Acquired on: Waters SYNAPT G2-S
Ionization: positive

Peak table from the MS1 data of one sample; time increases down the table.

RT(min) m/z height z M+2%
6.59 145.926 2.4e2 - -
6.59 178.122 2.1e2 - -
6.59 170.095 1.8e2 - -
6.61 329.153 4.9e2 - -
6.61 141.957 3.7e2 - -
6.61 271.150 2.2e2 - -
6.61 131.968 1.7e2 - -
6.61 258.882 1.3e2 - -
6.61 138.963 1.3e2 - -
6.64 191.939 4.3e2 - -
6.64 416.350 2.9e2 - -
6.64 285.126 2.4e2 - -
6.64 179.105 1.4e2 - -
6.64 286.923 1.2e2 - -
6.66 459.186 4.7e2 - -
6.66 1082.434 4.4e2 - -
6.66 1082.859 3.6e2 - -
6.66 429.239 2.6e2 - -
6.66 415.189 1.7e2 - -
6.66 158.095 1.5e2 - -
6.66 130.932 1.3e2 - -
6.68 181.121 1.0e3 - -
6.68 397.306 3.3e2 - -
6.68 309.060 3.0e2 - -
6.68 577.367 1.9e2 - -
6.70 878.726 2.8e2 - -
6.70 275.888 2.5e2 - -
6.70 417.240 2.4e2 - -
6.70 201.954 2.4e2 - -
6.70 203.105 1.9e2 - -
6.70 947.638 1.8e2 - -
6.70 131.085 1.7e2 - -
6.72 140.960 1.1e3 - -
6.72 287.075 3.5e2 - -
6.72 415.315 3.4e2 - -
6.72 631.249 2.0e2 - -
6.74 156.041 6.9e2 - -
6.74 257.134 3.7e2 - -
6.74 217.858 2.6e2 - -
6.74 124.086 2.4e2 - -
6.74 313.197 1.8e2 - -
6.76 115.963 8.6e2 - -
6.76 184.883 6.6e2 - -
6.76 229.139 5.6e2 - -
6.76 268.187 2.4e2 - -
6.76 243.118 2.2e2 - -
6.76 315.175 2.2e2 - -
6.76 213.887 1.8e2 - -
6.79 175.147 9.1e2 - -
6.79 194.116 4.1e2 - -
6.79 266.148 4.0e2 - -
6.79 415.319 3.6e2 - -
6.79 95.085 3.5e2 - -
6.79 211.168 3.4e2 - -
6.79 133.100 2.2e2 - -
6.79 109.100 2.1e2 - -
6.79 135.115 1.7e2 - -
6.80 228.194 7.4e2 - -
6.80 193.157 6.9e2 - -
6.80 301.072 4.8e2 - -
6.80 297.214 3.2e2 - -
6.80 216.861 2.6e2 - -
6.80 81.069 1.8e2 - -
6.80 460.353 1.4e2 - -
6.80 161.131 1.4e2 - -
6.82 261.129 3.9e2 - -
6.82 413.264 3.4e2 - -
6.82 119.085 3.2e2 - -
6.82 229.069 2.2e2 - -
6.82 281.098 2.1e2 - -
6.82 105.069 1.9e2 - -
6.82 249.144 1.1e2 - -
6.86 262.111 2.8e2 - -
6.86 101.059 2.4e2 - -
6.86 179.063 1.7e2 - -
6.86 199.859 1.5e2 - -
6.89 117.959 4.0e2 - -
6.89 872.773 1.9e2 - -
6.89 253.176 1.5e2 - -
6.89 212.891 1.4e2 - -
6.91 895.706 2.9e2 - -
6.91 431.257 2.5e2 - -
6.91 101.964 1.8e2 - -
6.91 171.098 1.8e2 - -
6.92 899.785 2.0e2 - -
6.92 165.989 2.0e2 - -
6.95 855.723 2.4e2 - -
6.95 856.742 2.4e2 - -
6.95 392.813 1.6e2 - -
6.98 317.123 1.0e3 - -
6.98 877.722 6.0e2 - -
6.98 239.087 3.0e2 - -
6.98 1035.552 2.8e2 - -
6.98 279.861 2.5e2 - -
6.98 262.855 2.3e2 - -
6.98 212.879 2.0e2 - -
6.98 447.345 1.5e2 - -
7.00 365.202 7.2e2 - -
7.00 659.284 5.1e2 - -
7.00 633.250 3.8e2 - -
7.00 199.179 2.7e2 - -
7.00 881.739 2.4e2 - -
7.03 325.210 8.5e2 - -
7.03 243.119 1.9e2 - -
7.03 536.755 1.8e2 - -
7.03 285.129 1.5e2 - -
7.05 221.149 5.5e2 - -
7.05 102.013 3.2e2 - -
7.05 214.916 2.7e2 - -
7.05 103.955 2.4e2 - -
7.05 138.970 2.4e2 - -
7.05 269.098 2.3e2 - -
7.05 163.146 1.5e2 - -
7.08 878.728 3.8e2 - -
7.08 343.206 3.8e2 - -
7.08 179.032 2.1e2 - -
7.11 279.154 2.8e2 - -
7.11 177.066 2.0e2 - -
7.11 81.070 1.7e2 - -
7.14 171.148 4.2e2 - -
7.14 331.119 3.3e2 - -
7.14 291.153 3.0e2 - -
7.14 137.963 2.9e2 - -
7.14 208.944 2.8e2 - -
7.14 576.386 1.8e2 - -
7.17 97.961 1.8e2 - -
7.20 261.131 2.7e2 - -
7.20 213.109 2.5e2 - -
7.20 158.094 1.5e2 - -
7.20 212.890 1.4e2 - -
7.21 236.937 5.0e2 - -
7.21 255.155 4.4e2 - -
7.21 922.705 3.4e2 - -
7.21 133.063 2.0e2 - -
7.21 529.767 1.7e2 - -
7.23 881.751 6.6e2 - -
7.23 922.718 2.6e2 - -
7.23 124.086 2.1e2 - -
7.27 299.181 1.0e3 - -
7.27 517.200 7.0e2 - -
7.27 208.942 4.7e2 - -
7.27 167.916 3.4e2 - -
7.27 132.002 1.6e2 - -
7.30 894.694 1.3e3 - -
7.30 991.551 2.8e2 - -
7.30 219.895 1.6e2 - -
7.33 855.732 6.2e2 - -
7.33 395.163 3.5e2 - -
7.33 182.960 3.0e2 - -
7.39 233.188 8.0e2 - -
7.39 611.239 5.1e2 - -
7.39 103.955 2.3e2 - -
7.42 903.735 1.3e3 - -
7.42 883.758 4.3e2 - -
7.42 249.182 3.6e2 - -
7.42 879.727 2.7e2 - -
7.42 413.260 2.4e2 - -
7.42 281.098 1.9e2 - -
7.46 882.763 3.8e2 - -
7.46 243.081 3.1e2 - -
7.49 869.478 8.8e2 - -
7.49 869.683 6.2e2 - -
7.52 81.033 1.1e3 - -
7.52 57.069 1.0e3 - -
7.55 299.147 8.5e2 - -
7.55 252.995 7.7e2 - -
7.55 898.782 6.4e2 - -
7.55 257.100 5.6e2 - -
7.55 576.502 2.7e2 - -
7.59 460.352 3.8e2 2 -
7.62 460.190 8.7e2 - -
7.62 476.164 8.1e2 - -
7.62 195.910 6.6e2 - -
7.62 173.077 2.9e2 - -
7.62 257.135 2.7e2 - -
7.65 213.887 1.8e2 - -
7.69 217.103 7.3e2 - -
7.69 301.072 3.3e2 - -
7.69 140.996 2.9e2 - -
7.69 447.344 2.5e2 - -
7.69 867.679 2.4e2 - -
7.69 191.940 2.2e2 - -
7.71 631.287 8.2e2 - -
7.71 904.747 7.0e2 - -
7.71 575.495 6.0e2 - -
7.71 184.882 5.0e2 - -
7.71 287.078 4.8e2 - -
7.71 235.168 3.9e2 - -
7.71 529.269 3.4e2 - -
7.71 99.968 2.6e2 - -
7.71 261.129 2.6e2 - -
7.71 900.778 2.6e2 - -
7.71 597.484 2.1e2 - -
7.71 243.882 1.8e2 - -
7.71 293.170 1.7e2 - -
7.71 151.921 1.2e2 - -
7.74 233.188 7.1e2 - -
7.74 240.885 4.6e2 - -
7.74 245.077 2.8e2 - -
7.74 183.192 2.0e2 - -
